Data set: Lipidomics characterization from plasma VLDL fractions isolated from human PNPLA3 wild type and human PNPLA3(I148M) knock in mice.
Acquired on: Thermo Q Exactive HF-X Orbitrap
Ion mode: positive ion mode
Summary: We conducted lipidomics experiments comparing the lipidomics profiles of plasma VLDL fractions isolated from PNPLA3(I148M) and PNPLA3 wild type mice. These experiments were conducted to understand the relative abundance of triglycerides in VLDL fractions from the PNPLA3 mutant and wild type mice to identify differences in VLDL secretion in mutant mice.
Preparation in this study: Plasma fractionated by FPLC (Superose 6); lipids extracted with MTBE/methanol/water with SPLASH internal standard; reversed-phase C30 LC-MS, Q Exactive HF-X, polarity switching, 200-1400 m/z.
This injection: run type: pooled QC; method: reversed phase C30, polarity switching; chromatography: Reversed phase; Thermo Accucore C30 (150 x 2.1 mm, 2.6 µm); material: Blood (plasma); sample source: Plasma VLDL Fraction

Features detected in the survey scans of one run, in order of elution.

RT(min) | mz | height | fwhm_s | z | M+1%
12.22 | 711.7163 | 3.9e5 | 19 | - | -
12.22 | 225.0847 | 3.7e5 | 8 | - | -
12.22 | 761.6863 | 3.5e5 | 7 | - | -
12.22 | 700.6357 | 3.4e5 | 24 | - | -
12.22 | 301.1615 | 2.0e5 | 6 | - | -
12.22 | 244.1652 | 1.9e5 | 18 | - | -
12.23 | 706.5372 | 5.7e5 | 9 | 1 | 53
12.23 | 517.2559 | 3.0e5 | 15 | - | -
12.23 | 277.1403 | 2.5e5 | 5 | - | -
12.23 | 663.6393 | 2.5e5 | 17 | - | -
12.23 | 829.0533 | 2.0e5 | 3 | - | -
12.24 | 726.5591 | 2.3e5 | 13 | - | -
12.24 | 422.3834 | 2.2e5 | 64 | - | -
12.25 | 776.5761 | 2.8e5 | 11 | - | -
12.25 | 205.1444 | 2.6e5 | 18 | - | -
12.26 | 710.7150 | 7.0e5 | 17 | - | -
12.26 | 255.0849 | 3.6e5 | 11 | - | -
12.26 | 226.1909 | 3.0e5 | 16 | - | -
12.26 | 1072.3227 | 3.0e5 | 5 | - | -
12.26 | 839.7911 | 2.4e5 | 21 | - | -
12.26 | 274.2007 | 2.3e5 | 4 | - | -
12.26 | 475.4614 | 2.2e5 | 3 | - | -
12.26 | 668.6644 | 2.1e5 | 11 | - | -
12.26 | 469.3925 | 2.0e5 | 9 | - | -
12.26 | 237.0955 | 4.1e5 | 14 | - | -
12.26 | 556.5295 | 3.3e5 | 15 | - | -
12.26 | 393.3196 | 2.3e5 | 16 | - | -
12.26 | 1042.3166 | 2.0e5 | 3 | - | -
12.26 | 311.1438 | 1.9e5 | 9 | - | -
12.27 | 268.1092 | 6.5e5 | 13 | - | -
12.27 | 1019.2168 | 3.5e5 | 6 | 1 | 81
12.27 | 226.1740 | 3.4e5 | 261 | - | -
12.27 | 207.1236 | 3.0e5 | 7 | - | -
12.27 | 393.4214 | 2.7e5 | 5 | - | -
12.27 | 306.2714 | 2.1e5 | 3 | - | -
12.27 | 577.5118 | 1.8e5 | 12 | - | -
12.28 | 1069.3261 | 4.6e5 | 7 | 1 | 105
12.28 | 237.1707 | 3.8e5 | 250 | - | -
12.28 | 202.1388 | 3.0e5 | 15 | - | -
12.28 | 378.3573 | 2.8e5 | 118 | - | -
